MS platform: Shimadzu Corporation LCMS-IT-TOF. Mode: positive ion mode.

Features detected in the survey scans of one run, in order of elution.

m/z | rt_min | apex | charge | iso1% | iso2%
372.191 | 5.59 | 7.2e4 | - | - | -
287.159 | 5.60 | 3.7e5 | - | - | -
399.159 | 5.60 | 5.9e4 | - | - | -
464.998 | 5.62 | 3.6e5 | - | - | -
201.068 | 5.62 | 1.0e5 | - | - | -
206.641 | 5.62 | 9.8e4 | - | - | -
488.145 | 5.62 | 5.4e4 | - | - | -
373.103 | 5.64 | 2.3e5 | - | - | -
251.140 | 5.64 | 3.6e4 | - | - | -
516.218 | 5.65 | 1.9e5 | - | - | -
368.174 | 5.65 | 9.2e4 | - | - | -
220.126 | 5.65 | 6.4e4 | - | - | -
315.153 | 5.67 | 2.6e5 | - | - | -
504.281 | 5.70 | 9.5e4 | - | - | -
365.128 | 5.74 | 1.4e5 | - | - | -
203.041 | 5.74 | 9.7e4 | - | - | -
214.088 | 5.75 | 2.2e5 | - | - | -
294.098 | 5.75 | 2.1e5 | - | - | -
164.039 | 5.77 | 2.1e5 | - | - | -
251.085 | 5.77 | 1.3e5 | - | - | -
329.167 | 5.77 | 9.0e4 | - | - | -
452.188 | 5.77 | 3.9e4 | - | - | -
327.143 | 5.79 | 3.6e5 | - | - | -
250.114 | 5.79 | 2.7e5 | - | - | -
413.226 | 5.79 | 1.9e5 | - | - | -
236.093 | 5.79 | 8.8e4 | - | - | -
300.087 | 5.79 | 3.1e4 | - | - | -
326.202 | 5.80 | 2.1e5 | - | - | -
298.144 | 5.80 | 1.9e5 | - | - | -
376.173 | 5.80 | 1.8e5 | - | - | -
459.174 | 5.80 | 3.4e4 | - | - | -
378.159 | 5.82 | 2.2e5 | - | - | -
285.147 | 5.82 | 1.2e5 | - | - | -
335.133 | 5.82 | 1.1e5 | - | - | -
327.003 | 5.82 | 1.0e5 | - | - | -
352.167 | 5.84 | 3.0e5 | - | - | -
374.141 | 5.84 | 1.4e5 | - | - | -
175.126 | 5.84 | 4.4e4 | - | - | -
473.171 | 5.85 | 2.4e5 | - | - | -
179.052 | 5.85 | 2.1e5 | - | - | -
421.144 | 5.85 | 8.3e4 | - | - | -
310.163 | 5.85 | 8.1e4 | - | - | -
367.143 | 5.85 | 5.5e4 | - | - | -
569.281 | 5.87 | 3.6e5 | - | - | -
306.095 | 5.87 | 7.5e4 | - | - | -
456.228 | 5.89 | 2.1e5 | - | - | -
378.090 | 5.89 | 2.9e4 | - | - | -
493.204 | 5.89 | 2.6e4 | - | - | -
349.140 | 5.90 | 1.3e5 | - | - | -
359.133 | 5.90 | 1.2e5 | - | - | -
274.123 | 5.90 | 8.7e4 | - | - | -
292.087 | 5.92 | 2.8e4 | - | - | -
438.137 | 5.92 | 2.6e4 | - | - | -
205.022 | 5.92 | 2.0e4 | - | - | -
572.765 | 5.94 | 1.9e5 | 2 | 99 | -
384.094 | 5.94 | 4.1e4 | - | - | -
329.010 | 5.95 | 1.4e5 | - | - | -
215.094 | 5.95 | 5.1e4 | - | - | -
250.076 | 5.97 | 2.8e5 | - | - | -
292.119 | 5.97 | 1.4e5 | - | - | -
379.151 | 5.97 | 1.0e5 | - | - | -
442.163 | 5.97 | 5.5e4 | - | - | -
232.066 | 5.99 | 4.3e4 | - | - | -
279.154 | 6.00 | 1.1e5 | - | - | -
286.141 | 6.02 | 1.7e5 | - | - | -
342.172 | 6.02 | 8.4e4 | - | - | -
294.137 | 6.02 | 5.3e4 | - | - | -
179.071 | 6.04 | 2.0e5 | - | - | -
468.060 | 6.04 | 1.1e5 | - | - | -
249.202 | 6.04 | 3.3e4 | - | - | -
144.044 | 6.05 | 3.5e5 | - | - | -
379.092 | 6.05 | 2.0e5 | - | - | -
251.104 | 6.07 | 3.0e5 | - | - | -
273.083 | 6.07 | 3.3e4 | - | - | -
277.119 | 6.09 | 2.1e5 | - | - | -
339.060 | 6.09 | 8.5e4 | - | - | -
327.003 | 6.09 | 5.9e4 | - | - | -
349.138 | 6.10 | 1.4e5 | - | - | -
225.084 | 6.10 | 4.4e4 | - | - | -
311.158 | 6.12 | 3.4e5 | - | - | -
368.996 | 6.12 | 6.6e4 | - | - | -
240.124 | 6.12 | 6.2e4 | - | - | -
248.090 | 6.12 | 3.0e4 | - | - | -
258.083 | 6.14 | 2.7e5 | - | - | -
389.139 | 6.14 | 2.3e5 | - | - | -
329.002 | 6.14 | 1.2e5 | - | - | -
601.335 | 6.14 | 2.9e4 | - | - | -
442.164 | 6.14 | 2.0e4 | - | - | -
626.320 | 6.15 | 1.9e5 | 1 | 18 | -
631.312 | 6.15 | 1.4e5 | - | - | -
202.108 | 6.15 | 1.1e5 | - | - | -
268.128 | 6.15 | 6.2e4 | - | - | -
695.342 | 6.17 | 1.8e5 | - | - | -
376.149 | 6.17 | 8.3e4 | - | - | -
397.202 | 6.19 | 3.6e5 | - | - | -
378.195 | 6.19 | 1.9e5 | - | - | -
387.149 | 6.19 | 6.9e4 | - | - | -
300.154 | 6.20 | 3.7e5 | - | - | -
312.154 | 6.20 | 3.2e5 | - | - | -
325.144 | 6.20 | 1.9e5 | - | - | -
352.145 | 6.20 | 1.7e5 | - | - | -
423.176 | 6.20 | 9.3e4 | - | - | -
260.105 | 6.20 | 3.6e4 | - | - | -
349.990 | 6.22 | 3.3e4 | - | - | -
313.542 | 6.22 | 2.6e4 | - | - | -
337.145 | 6.22 | 2.0e4 | - | - | -
220.065 | 6.24 | 9.0e4 | - | - | -
334.011 | 6.24 | 7.1e4 | - | - | -
329.170 | 6.25 | 2.2e5 | - | - | -
279.148 | 6.25 | 1.4e5 | - | - | -
279.685 | 6.27 | 2.6e5 | - | - | -
315.144 | 6.27 | 1.4e5 | - | - | -
313.460 | 6.27 | 3.6e4 | - | - | -
210.112 | 6.29 | 3.0e5 | - | - | -
327.003 | 6.29 | 1.3e5 | - | - | -
342.163 | 6.30 | 7.9e4 | - | - | -
289.121 | 6.30 | 7.2e4 | - | - | -
349.138 | 6.32 | 1.1e5 | - | - | -
287.102 | 6.32 | 5.8e4 | - | - | -
164.038 | 6.32 | 4.3e4 | - | - | -
311.153 | 6.34 | 2.4e5 | - | - | -
337.163 | 6.34 | 2.3e5 | - | - | -
350.131 | 6.34 | 1.6e5 | - | - | -
353.136 | 6.34 | 1.6e5 | - | - | -
351.161 | 6.34 | 9.8e4 | - | - | -
340.153 | 6.35 | 2.3e5 | - | - | -
232.119 | 6.35 | 1.5e5 | - | - | -
417.121 | 6.35 | 6.2e4 | - | - | -
335.067 | 6.35 | 5.5e4 | - | - | -
331.124 | 6.37 | 2.5e5 | - | - | -
459.174 | 6.37 | 1.6e5 | - | - | -
277.120 | 6.37 | 1.2e5 | - | - | -
247.109 | 6.39 | 2.6e5 | - | - | -
214.092 | 6.39 | 2.0e5 | - | - | -
391.279 | 6.39 | 1.7e5 | - | - | -
423.166 | 6.39 | 4.9e4 | - | - | -
300.197 | 6.40 | 3.2e5 | - | - | -
226.109 | 6.42 | 4.5e4 | - | - | -
306.103 | 6.44 | 1.3e5 | - | - | -
440.139 | 6.44 | 1.1e5 | - | - | -
329.001 | 6.44 | 1.1e5 | - | - | -
348.145 | 6.44 | 4.4e4 | - | - | -
367.144 | 6.45 | 1.0e5 | - | - | -
426.215 | 6.47 | 3.1e5 | - | - | -
330.097 | 6.47 | 1.9e5 | - | - | -
290.105 | 6.47 | 1.5e5 | - | - | -
455.244 | 6.50 | 2.9e5 | - | - | -
423.259 | 6.50 | 1.5e5 | - | - | -
439.156 | 6.50 | 9.4e4 | - | - | -
399.150 | 6.50 | 6.6e4 | - | - | -
205.095 | 6.52 | 9.3e4 | - | - | -
459.198 | 6.54 | 2.4e5 | - | - | -
274.085 | 6.54 | 1.5e5 | - | - | -
254.099 | 6.55 | 3.1e5 | - | - | -
255.124 | 6.55 | 2.5e5 | - | - | -
289.080 | 6.55 | 2.2e5 | - | - | -
323.147 | 6.55 | 1.9e5 | - | - | -
346.184 | 6.55 | 1.6e5 | - | - | -
406.168 | 6.55 | 4.1e4 | - | - | -
482.174 | 6.55 | 2.6e4 | - | - | -
349.138 | 6.57 | 1.7e5 | - | - | -
407.159 | 6.57 | 1.4e5 | - | - | -
180.373 | 6.57 | 1.1e5 | - | - | -
454.061 | 6.57 | 1.1e5 | - | - | -
365.154 | 6.57 | 8.6e4 | - | - | -
180.314 | 6.57 | 5.1e4 | - | - | -
438.097 | 6.59 | 3.0e5 | - | - | -
358.179 | 6.59 | 1.4e5 | - | - | -
437.142 | 6.59 | 1.3e5 | - | - | -
441.171 | 6.59 | 1.2e5 | - | - | -
411.049 | 6.59 | 1.0e5 | - | - | -
152.070 | 6.59 | 7.5e4 | - | - | -
218.019 | 6.59 | 6.9e4 | - | - | -
382.159 | 6.60 | 2.4e5 | - | - | -
331.128 | 6.60 | 2.2e5 | - | - | -
615.202 | 6.60 | 1.3e5 | - | - | -
415.154 | 6.60 | 1.1e5 | - | - | -
267.125 | 6.60 | 1.0e5 | - | - | -
380.150 | 6.60 | 8.0e4 | - | - | -
373.148 | 6.62 | 2.2e5 | - | - | -
294.018 | 6.62 | 1.6e5 | - | - | -
388.149 | 6.62 | 1.4e5 | - | - | -
372.123 | 6.62 | 1.3e5 | - | - | -
405.052 | 6.62 | 1.1e5 | - | - | -
231.020 | 6.62 | 6.6e4 | - | - | -
284.063 | 6.62 | 5.9e4 | - | - | -
319.090 | 6.64 | 2.2e5 | - | - | -
293.119 | 6.64 | 1.2e5 | - | - | -
332.195 | 6.64 | 5.8e4 | - | - | -
416.154 | 6.64 | 5.7e4 | - | - | -
376.170 | 6.65 | 1.9e5 | - | - | -
175.078 | 6.67 | 3.5e5 | - | - | -
322.121 | 6.70 | 1.3e5 | - | - | -
546.194 | 6.72 | 3.3e4 | - | - | -
245.130 | 6.74 | 9.1e4 | - | - | -
259.118 | 6.74 | 2.3e4 | - | - | -
301.085 | 6.75 | 2.8e5 | - | - | -
214.092 | 6.75 | 1.9e5 | - | - | -
463.122 | 6.75 | 1.1e5 | - | - | -
368.143 | 6.77 | 2.6e5 | - | - | -
360.968 | 6.77 | 6.1e4 | - | - | -
180.070 | 6.77 | 4.6e4 | - | - | -
380.129 | 6.79 | 1.9e5 | - | - | -
441.141 | 6.79 | 1.5e5 | - | - | -
359.132 | 6.79 | 1.2e5 | - | - | -
257.084 | 6.79 | 1.0e5 | - | - | -
340.156 | 6.79 | 9.1e4 | - | - | -
332.196 | 6.79 | 2.0e4 | - | - | -
287.101 | 6.80 | 1.4e5 | - | - | -
531.152 | 6.80 | 3.0e4 | - | - | -
314.164 | 6.82 | 2.0e5 | - | - | -
357.103 | 6.82 | 1.1e5 | - | - | -
263.443 | 6.82 | 2.6e4 | - | - | -
344.179 | 6.84 | 2.1e5 | - | - | -
318.102 | 6.84 | 1.8e5 | - | - | -
486.246 | 6.84 | 1.7e5 | - | - | -
338.145 | 6.84 | 1.3e5 | - | - | -
263.510 | 6.84 | 3.6e4 | - | - | -
394.118 | 6.84 | 2.3e4 | - | - | -
329.005 | 6.85 | 1.6e5 | - | - | -
585.289 | 6.85 | 1.6e5 | - | - | -
290.985 | 6.85 | 7.7e4 | - | - | -
269.009 | 6.85 | 6.6e4 | - | - | -
325.998 | 6.85 | 5.9e4 | - | - | -
331.007 | 6.85 | 4.9e4 | - | - | -
334.142 | 6.87 | 2.9e5 | - | - | -
382.230 | 6.87 | 1.4e5 | - | - | -
382.996 | 6.87 | 1.3e5 | - | - | -
272.095 | 6.89 | 3.6e5 | - | - | -
354.233 | 6.89 | 1.3e5 | - | - | -
345.002 | 6.89 | 8.7e4 | - | - | -
216.120 | 6.89 | 6.6e4 | - | - | -
357.155 | 6.90 | 1.5e5 | - | - | -
238.111 | 6.90 | 1.2e5 | - | - | -
423.166 | 6.90 | 3.9e4 | - | - | -
226.109 | 6.92 | 7.7e4 | - | - | -
236.099 | 6.92 | 4.6e4 | - | - | -
532.153 | 6.92 | 2.0e4 | - | - | -
203.080 | 6.94 | 3.4e5 | - | - | -
157.077 | 6.94 | 2.9e5 | - | - | -
277.121 | 6.94 | 1.8e5 | - | - | -
217.100 | 6.94 | 1.0e5 | - | - | -
175.086 | 6.94 | 8.0e4 | - | - | -
244.062 | 6.94 | 7.9e4 | - | - | -
392.167 | 6.94 | 7.6e4 | - | - | -
234.114 | 6.94 | 4.3e4 | - | - | -
341.119 | 6.95 | 1.1e5 | - | - | -
390.124 | 6.95 | 3.0e4 | - | - | -
445.141 | 6.97 | 2.2e5 | - | - | -
332.133 | 6.97 | 1.9e5 | - | - | -
393.155 | 6.97 | 5.1e4 | - | - | -
401.182 | 6.99 | 3.4e5 | - | - | -
391.155 | 6.99 | 2.7e5 | - | - | -
214.092 | 6.99 | 1.4e5 | - | - | -
254.103 | 6.99 | 1.3e5 | - | - | -
392.284 | 6.99 | 3.6e4 | - | - | -
415.153 | 6.99 | 2.6e4 | - | - | -
297.144 | 7.00 | 2.8e5 | - | - | -
296.164 | 7.00 | 8.4e4 | - | - | -
383.167 | 7.00 | 3.4e4 | - | - | -
343.137 | 7.04 | 2.3e5 | - | - | -
263.443 | 7.04 | 3.5e4 | - | - | -
253.113 | 7.04 | 3.0e4 | - | - | -
482.174 | 7.04 | 2.0e4 | - | - | -
358.191 | 7.07 | 2.6e5 | - | - | -
361.187 | 7.07 | 1.7e5 | - | - | -
263.511 | 7.07 | 9.4e4 | - | - | -
221.094 | 7.07 | 8.7e4 | - | - | -
318.981 | 7.07 | 4.9e4 | - | - | -
158.029 | 7.07 | 4.6e4 | - | - | -
303.138 | 7.07 | 3.3e4 | - | - | -
356.182 | 7.09 | 2.9e5 | - | - | -
738.726 | 7.10 | 3.5e5 | 3 | 128 | -
554.801 | 7.10 | 3.4e5 | - | - | -
290.138 | 7.10 | 2.7e5 | - | - | -
271.129 | 7.10 | 2.3e5 | - | - | -
302.068 | 7.10 | 1.5e5 | - | - | -
338.132 | 7.10 | 3.4e4 | - | - | -
554.299 | 7.12 | 3.0e5 | - | - | -
392.284 | 7.14 | 4.6e4 | - | - | -
309.132 | 7.15 | 3.4e5 | - | - | -
447.220 | 7.15 | 2.6e5 | - | - | -
328.162 | 7.15 | 2.1e5 | - | - | -
319.137 | 7.15 | 1.5e5 | - | - | -
348.175 | 7.15 | 1.4e5 | - | - | -
445.135 | 7.15 | 8.0e4 | - | - | -
647.123 | 7.19 | 5.1e4 | - | - | -
419.179 | 7.19 | 4.6e4 | - | - | -
331.132 | 7.20 | 3.2e5 | - | - | -
373.147 | 7.20 | 2.0e5 | - | - | -
336.163 | 7.24 | 9.7e4 | - | - | -
188.070 | 7.25 | 7.4e4 | - | - | -
279.156 | 7.27 | 1.1e5 | - | - | -
297.144 | 7.29 | 3.1e5 | - | - | -
458.110 | 7.30 | 3.2e5 | - | - | -
454.155 | 7.30 | 1.3e5 | - | - | -
211.094 | 7.30 | 4.1e4 | - | - | -
310.132 | 7.32 | 2.2e5 | - | - | -
467.560 | 7.32 | 1.9e5 | - | - | -
316.211 | 7.32 | 1.9e5 | - | - | -
209.117 | 7.34 | 2.3e5 | - | - | -
250.112 | 7.34 | 2.1e5 | - | - | -
197.127 | 7.34 | 1.3e5 | - | - | -
413.163 | 7.35 | 3.0e5 | 1 | 27 | -
349.141 | 7.35 | 2.9e5 | - | - | -
384.110 | 7.35 | 2.7e5 | - | - | -
225.119 | 7.35 | 8.7e4 | - | - | -
329.001 | 7.35 | 6.6e4 | - | - | -
435.128 | 7.35 | 3.1e4 | - | - | -
388.152 | 7.37 | 2.7e5 | - | - | -
633.143 | 7.37 | 2.5e5 | - | - | -
331.182 | 7.37 | 1.7e5 | - | - | -
345.138 | 7.37 | 1.3e5 | - | - | -
293.138 | 7.37 | 1.1e5 | - | - | -
247.108 | 7.37 | 9.5e4 | - | - | -
194.338 | 7.37 | 7.7e4 | - | - | -
164.038 | 7.39 | 1.5e5 | - | - | -
578.280 | 7.39 | 3.8e4 | - | - | -
357.146 | 7.40 | 2.8e5 | - | - | -
240.124 | 7.40 | 2.7e5 | - | - | -
322.127 | 7.45 | 1.6e5 | - | - | -
400.131 | 7.47 | 2.2e5 | - | - | -
451.205 | 7.47 | 3.0e4 | - | - | -
327.138 | 7.49 | 2.1e5 | - | - | -
286.122 | 7.49 | 3.9e4 | - | - | -
436.211 | 7.50 | 1.5e5 | - | - | -
327.221 | 7.50 | 4.3e4 | - | - | -
241.138 | 7.50 | 2.5e4 | - | - | -
360.181 | 7.52 | 3.0e5 | - | - | -
353.164 | 7.52 | 1.7e5 | - | - | -
387.153 | 7.54 | 2.7e5 | - | - | -
383.133 | 7.54 | 1.1e5 | - | - | -
374.168 | 7.55 | 2.6e5 | - | - | -
380.149 | 7.55 | 1.3e5 | - | - | -
334.222 | 7.55 | 9.0e4 | - | - | -
261.123 | 7.57 | 2.6e5 | - | - | -
269.135 | 7.57 | 1.8e5 | - | - | -
214.092 | 7.59 | 1.5e5 | - | - | -
381.154 | 7.59 | 1.4e5 | - | - | -
197.117 | 7.60 | 2.0e5 | - | - | -
388.156 | 7.60 | 1.3e5 | - | - | -
302.545 | 7.64 | 1.2e5 | - | - | -
254.099 | 7.64 | 5.1e4 | - | - | -
353.081 | 7.65 | 3.1e5 | - | - | -
259.101 | 7.65 | 7.6e4 | - | - | -
283.126 | 7.67 | 2.4e5 | - | - | -
386.147 | 7.67 | 5.7e4 | - | - | -
172.095 | 7.69 | 2.3e5 | - | - | -
415.172 | 7.69 | 1.9e5 | - | - | -
267.130 | 7.69 | 1.9e5 | - | - | -
343.136 | 7.69 | 1.5e5 | - | - | -
433.176 | 7.70 | 2.4e5 | - | - | -
395.128 | 7.70 | 2.1e5 | - | - | -
331.126 | 7.70 | 1.3e5 | - | - | -
319.134 | 7.72 | 3.5e5 | - | - | -
214.088 | 7.72 | 1.5e5 | - | - | -
540.245 | 7.74 | 3.5e5 | - | - | -
365.109 | 7.74 | 1.2e5 | - | - | -
391.278 | 7.77 | 1.8e5 | - | - | -
309.128 | 7.79 | 1.9e5 | - | - | -
488.248 | 7.79 | 4.8e4 | - | - | -
303.228 | 7.80 | 2.9e5 | - | - | -
599.219 | 7.80 | 1.7e5 | - | - | -
293.131 | 7.80 | 1.3e5 | - | - | -
174.110 | 7.80 | 8.2e4 | - | - | -
438.120 | 7.82 | 2.1e5 | - | - | -
303.132 | 7.84 | 1.2e5 | - | - | -
551.054 | 7.87 | 3.5e5 | - | - | -
497.542 | 7.87 | 2.5e5 | - | - | -
401.174 | 7.87 | 1.1e5 | - | - | -
249.202 | 7.87 | 3.3e4 | - | - | -
273.216 | 7.89 | 2.9e5 | - | - | -
317.148 | 7.90 | 1.1e5 | - | - | -
235.169 | 7.92 | 2.4e5 | - | - | -
296.145 | 7.92 | 1.3e5 | - | - | -
245.121 | 7.92 | 1.0e5 | - | - | -
447.089 | 7.92 | 4.3e4 | - | - | -
321.144 | 7.94 | 8.6e4 | - | - | -
407.193 | 7.94 | 4.8e4 | - | - | -
279.145 | 7.95 | 2.2e5 | - | - | -
206.075 | 7.95 | 1.4e5 | - | - | -
269.139 | 7.95 | 9.7e4 | - | - | -
426.178 | 7.95 | 6.7e4 | - | - | -
367.122 | 7.95 | 5.0e4 | - | - | -
337.167 | 7.97 | 1.2e5 | - | - | -
358.139 | 7.97 | 6.3e4 | - | - | -
467.161 | 7.97 | 5.3e4 | - | - | -
329.008 | 7.99 | 1.0e5 | - | - | -
335.153 | 7.99 | 6.0e4 | - | - | -
445.184 | 7.99 | 4.6e4 | - | - | -
413.167 | 8.00 | 2.9e5 | - | - | -
443.191 | 8.00 | 1.8e5 | - | - | -
403.192 | 8.00 | 1.7e5 | - | - | -
172.095 | 8.00 | 9.7e4 | - | - | -
293.125 | 8.00 | 9.5e4 | - | - | -
390.192 | 8.00 | 9.5e4 | - | - | -
223.094 | 8.00 | 7.6e4 | - | - | -
450.174 | 8.00 | 4.1e4 | - | - | -
401.176 | 8.02 | 3.0e5 | - | - | -
1020.322 | 8.04 | 1.9e5 | - | - | -
